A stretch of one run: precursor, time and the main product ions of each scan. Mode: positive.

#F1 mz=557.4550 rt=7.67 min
184.8718 / 0.107, 195.1036 / 0.118
236.9678 / 0.074, 253.1071 / 0.079
254.8224 / 0.086, 280.0956 / 0.123
298.2486 / 0.075, 301.2098 / 1.000
302.1758 / 0.090, 302.2258 / 0.149
303.1527 / 0.074, 369.1523 / 0.088
371.2958 / 0.074, 436.7452 / 0.092

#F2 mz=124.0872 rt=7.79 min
123.0924 / 0.075, 123.9664 / 0.183
124.0662 / 0.102, 124.0865 / 1.000

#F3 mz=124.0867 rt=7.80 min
123.0893 / 0.068, 123.9621 / 0.134
124.0311 / 0.086, 124.0871 / 1.000

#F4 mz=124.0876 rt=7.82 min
123.0901 / 0.023, 123.9632 / 0.118
123.9985 / 0.042, 124.0268 / 0.043
124.0864 / 1.000, 124.1192 / 0.048

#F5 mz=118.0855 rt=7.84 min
117.9518 / 0.143, 118.0038 / 0.236
118.0529 / 0.135, 118.0869 / 1.000

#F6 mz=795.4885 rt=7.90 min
194.0678 / 0.112, 296.7951 / 0.063
303.8329 / 0.094, 311.3160 / 0.088
342.7819 / 0.094, 440.2469 / 0.087
441.2481 / 0.096, 469.2254 / 0.074
563.3572 / 0.061, 563.3854 / 0.067
594.8634 / 0.061, 683.3726 / 0.161
753.1570 / 0.067, 795.4893 / 1.000

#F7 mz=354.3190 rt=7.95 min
113.1232 / 0.215, 148.0872 / 0.253
158.9634 / 0.195, 190.9033 / 0.192
201.0113 / 0.153, 211.1380 / 0.184
237.0643 / 0.238, 264.0953 / 0.153
271.2405 / 0.241, 313.2998 / 0.169
314.7712 / 0.134, 331.3004 / 1.000
333.3083 / 0.211, 352.3801 / 0.130

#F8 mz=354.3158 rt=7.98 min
77.0259 / 0.159, 140.8992 / 0.251
147.0806 / 0.256, 173.1008 / 0.207
173.1335 / 0.260, 223.1050 / 0.216
285.0180 / 0.167, 313.2952 / 0.449
326.3016 / 0.229, 331.2974 / 0.546
332.2248 / 0.176, 332.3097 / 0.674
352.1396 / 0.194, 354.3171 / 1.000

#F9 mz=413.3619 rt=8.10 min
91.9940 / 0.182, 96.9221 / 0.424
97.1051 / 0.647, 98.0753 / 0.566
213.1694 / 0.566, 265.2480 / 0.465
267.2257 / 0.293, 296.9760 / 0.485
297.0752 / 0.232, 344.2332 / 0.505
367.3221 / 0.586, 377.3538 / 0.727
378.3376 / 1.000, 397.2492 / 0.364

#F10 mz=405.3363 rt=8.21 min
93.0715 / 0.049, 123.1162 / 0.035
212.1796 / 0.042, 279.0832 / 0.026
350.3431 / 0.019, 400.7487 / 0.029
403.1430 / 0.022, 405.3333 / 1.000

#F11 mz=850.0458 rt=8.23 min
95.0849 / 0.134, 100.1075 / 0.208
205.1514 / 0.155, 242.2840 / 0.155
247.9297 / 0.137, 297.9152 / 0.173
319.9464 / 0.128, 337.9155 / 0.128
675.9260 / 0.149, 675.9784 / 0.256
807.8997 / 0.256, 808.0006 / 1.000
809.0051 / 0.199, 809.0374 / 0.265

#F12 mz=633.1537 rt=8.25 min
204.0620 / 0.102, 225.0546 / 0.165
227.0267 / 0.116, 270.9646 / 0.099
300.0599 / 0.140, 301.0632 / 0.102
302.0696 / 0.138, 339.1648 / 0.097
340.0356 / 0.094, 372.1001 / 0.157
447.1049 / 0.102, 559.4102 / 0.116
585.3802 / 0.119, 633.1527 / 1.000

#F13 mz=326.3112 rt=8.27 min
81.0642 / 0.122, 97.1017 / 0.142
107.0893 / 0.153, 109.1059 / 0.140
124.1223 / 0.155, 265.2556 / 0.137
267.2674 / 0.819, 268.2586 / 0.158
284.8269 / 0.153, 285.2801 / 1.000
286.2877 / 0.237, 303.2653 / 0.132
303.2977 / 0.209, 307.2611 / 0.150

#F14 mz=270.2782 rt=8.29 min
269.1075 / 0.123, 269.1918 / 0.063
270.2515 / 0.346, 270.2804 / 1.000

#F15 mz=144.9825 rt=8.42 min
103.9579 / 0.097, 121.9657 / 1.000
123.9689 / 0.071, 131.9627 / 0.166
133.9571 / 0.044, 144.9809 / 0.833

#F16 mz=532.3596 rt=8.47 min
99.1033 / 0.084, 249.0514 / 0.193
250.0504 / 0.094, 305.1371 / 0.096
361.1891 / 0.488, 362.1686 / 0.115
362.2012 / 0.205, 366.1167 / 0.105
417.1357 / 0.088, 417.2533 / 0.356
473.3087 / 1.000, 474.3058 / 0.094
474.3311 / 0.141, 495.3313 / 0.128

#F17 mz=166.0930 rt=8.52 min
124.0903 / 1.000, 125.0179 / 0.418
125.8863 / 0.126, 127.1370 / 0.476
149.0450 / 0.359

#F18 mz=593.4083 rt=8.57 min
203.1300 / 0.055, 309.3223 / 0.067
310.3004 / 0.074, 312.3218 / 0.081
319.7660 / 0.071, 326.0762 / 0.055
353.2628 / 0.063, 381.3043 / 0.049
489.0060 / 0.067, 511.2214 / 0.077
553.9802 / 0.055, 556.3990 / 0.077
591.2437 / 0.053, 593.4007 / 1.000

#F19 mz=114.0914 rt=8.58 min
113.0631 / 0.203, 114.0048 / 0.096
114.0247 / 0.143, 114.0910 / 1.000

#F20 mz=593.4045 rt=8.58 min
97.0646 / 0.126, 242.8440 / 0.081
256.8088 / 0.077, 309.3168 / 0.103
310.3122 / 0.176, 311.3155 / 0.124
333.2077 / 0.070, 355.0642 / 0.070
366.8236 / 0.081, 396.3790 / 0.089
479.3781 / 0.089, 535.2115 / 0.075
557.4072 / 0.075, 593.4061 / 1.000

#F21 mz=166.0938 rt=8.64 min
124.0863 / 0.096, 125.0884 / 0.096
148.0864 / 0.099, 166.0947 / 1.000

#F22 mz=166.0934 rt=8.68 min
120.0706 / 0.320, 124.0901 / 1.000

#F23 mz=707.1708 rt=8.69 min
145.0899 / 0.074, 268.9987 / 0.075
299.0589 / 0.107, 300.0530 / 0.075
303.0527 / 0.077, 357.0724 / 0.101
361.0231 / 0.076, 371.1201 / 0.103
372.0886 / 0.083, 372.1157 / 0.081
373.0877 / 0.089, 430.0838 / 0.125
447.1051 / 0.131, 707.1645 / 1.000

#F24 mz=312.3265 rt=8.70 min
230.1412 / 1.000, 254.1829 / 0.460
270.2705 / 0.920, 271.2989 / 0.580
309.0264 / 0.580

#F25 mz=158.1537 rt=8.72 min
145.1845 / 0.046, 158.1531 / 1.000

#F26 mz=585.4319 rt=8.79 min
129.0545 / 0.507, 130.0602 / 0.118
147.0499 / 0.151, 189.1041 / 0.165
215.1296 / 0.297, 216.1261 / 0.118
301.1592 / 0.165, 327.2493 / 1.000
328.2622 / 0.203, 343.1773 / 0.257
362.1883 / 0.125, 437.3018 / 0.198
473.3192 / 0.389, 474.3200 / 0.141

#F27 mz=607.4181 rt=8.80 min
107.9664 / 0.058, 155.9529 / 0.058
352.1455 / 0.062, 367.2389 / 0.043
369.0118 / 0.069, 379.1705 / 0.069
438.9920 / 0.072, 439.0991 / 0.043
457.2089 / 0.076, 459.3773 / 0.057
495.3515 / 0.065, 571.4439 / 0.086
604.3390 / 0.048, 607.4115 / 1.000

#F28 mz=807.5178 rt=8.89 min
117.0909 / 0.249, 175.1355 / 0.147
198.8620 / 0.113, 213.0472 / 0.122
284.8187 / 0.104, 309.1917 / 0.111
323.1378 / 0.093, 336.9844 / 0.100
377.0137 / 0.156, 382.3016 / 0.093
428.9337 / 0.089, 692.6328 / 0.131
695.3699 / 0.104, 807.5287 / 1.000

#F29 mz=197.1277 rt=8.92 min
111.0745 / 0.136, 155.1341 / 0.074
169.1307 / 0.092, 197.1255 / 1.000

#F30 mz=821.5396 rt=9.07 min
115.0709 / 0.132, 157.1213 / 0.146
160.0840 / 0.151, 162.0689 / 0.154
370.2180 / 0.132, 383.1466 / 0.119
407.2751 / 0.124, 495.2570 / 0.170
661.5572 / 0.149, 685.4303 / 0.141
703.3538 / 0.173, 710.4194 / 0.205
747.3430 / 0.135, 821.5409 / 1.000

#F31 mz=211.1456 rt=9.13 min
184.1599 / 0.139, 211.1451 / 1.000

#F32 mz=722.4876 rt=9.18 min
327.0837 / 0.598, 383.1417 / 0.424
439.2075 / 0.435, 440.2090 / 0.281
495.2667 / 0.846, 497.2794 / 0.178
551.3291 / 1.000, 551.5034 / 0.266
590.0027 / 0.158, 607.3868 / 0.336
608.1756 / 0.149, 663.4499 / 0.758
664.4576 / 0.525, 685.4266 / 0.281

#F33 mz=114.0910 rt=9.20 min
113.0722 / 0.101, 114.0533 / 0.093
114.0924 / 1.000

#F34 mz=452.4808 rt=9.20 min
162.9093 / 0.072, 169.8678 / 0.024
228.2386 / 0.048, 270.1120 / 0.045
283.1692 / 0.067, 291.1829 / 0.105
367.0693 / 0.072, 375.1590 / 0.073
437.6658 / 0.024, 450.2716 / 0.053
450.3746 / 0.059, 452.4757 / 1.000

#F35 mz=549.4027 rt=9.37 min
101.0626 / 0.453, 179.0634 / 0.491
180.8756 / 0.510, 183.1668 / 1.000
207.1658 / 0.387, 215.0112 / 0.406
245.0854 / 0.396, 284.2975 / 0.472
310.3056 / 0.359, 411.2027 / 0.434
417.1644 / 0.349, 431.3553 / 0.491
497.4287 / 0.387, 506.2991 / 0.453

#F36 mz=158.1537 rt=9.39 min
113.0695 / 0.103, 158.1525 / 1.000

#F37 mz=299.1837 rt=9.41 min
167.1117 / 0.235, 179.0942 / 0.244
254.9076 / 0.145, 263.2389 / 0.163
277.9159 / 0.118, 281.2580 / 0.244
299.1830 / 1.000

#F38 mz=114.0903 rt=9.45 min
101.5098 / 0.103, 114.0906 / 1.000

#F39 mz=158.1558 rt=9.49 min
108.1046 / 0.078, 131.0911 / 0.067
158.1543 / 1.000

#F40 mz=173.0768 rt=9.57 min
97.0663 / 1.000

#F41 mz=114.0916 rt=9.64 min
113.0735 / 0.101, 114.0918 / 1.000
114.2191 / 0.059, 114.2461 / 0.079

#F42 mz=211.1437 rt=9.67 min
170.0629 / 0.109, 211.1474 / 1.000

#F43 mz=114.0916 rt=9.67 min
113.1090 / 0.086, 114.0260 / 0.141
114.0674 / 0.170, 114.0959 / 1.000

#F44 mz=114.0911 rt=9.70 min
114.0565 / 0.078, 114.0914 / 1.000

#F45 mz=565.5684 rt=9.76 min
198.8479 / 0.101, 213.0714 / 0.157
270.1193 / 0.111, 281.2958 / 0.183
282.2394 / 0.111, 282.2802 / 1.000
283.2808 / 0.330, 299.3102 / 0.127
309.3195 / 0.213, 310.3023 / 0.666
311.3130 / 0.433, 327.3450 / 0.221
537.2695 / 0.111, 565.5737 / 0.817

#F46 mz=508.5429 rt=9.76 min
113.0544 / 0.104, 253.2697 / 0.137
254.2452 / 0.304, 265.1968 / 0.104
281.2739 / 0.099, 282.2209 / 0.073
282.2800 / 0.177, 284.2906 / 0.103
285.3123 / 0.070, 341.3048 / 0.078
429.3300 / 0.085, 505.2625 / 0.072
506.9844 / 0.090, 508.5496 / 1.000

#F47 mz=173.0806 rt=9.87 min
128.1093 / 0.800, 132.1044 / 1.000
156.1028 / 0.640

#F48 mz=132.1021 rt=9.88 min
86.0956 / 0.431, 87.0975 / 0.123
103.9212 / 0.127, 121.9476 / 0.319
121.9649 / 0.976, 132.1057 / 1.000

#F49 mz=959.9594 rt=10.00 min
173.0961 / 0.075, 183.1484 / 0.060
215.1390 / 0.067, 319.0511 / 0.055
617.7670 / 0.055, 700.3217 / 0.059
757.0526 / 0.051, 778.4521 / 0.051
780.4746 / 0.076, 812.5762 / 0.050
813.8467 / 0.078, 922.0058 / 0.059
957.9962 / 0.092, 959.9548 / 1.000

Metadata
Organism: Staphylococcus epidermidis
Instrument: maXis
Study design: Staphylococcus strains isolated from healthy human skin were cultured and their extracts analysed by LC-MS/MS. The data were used to find non-ribosomal peptides (e.g. lugdunin) by matching spectra to genomes. Some extracts were cleaned with a phospholipid removal kit and others were not.
Setting: healthy human skin isolate
Material: bacterial culture supernatant extract
Extract: methanol
Medium: Tryptic Soy Broth
Title: Staphylococcus healthy skin isolates
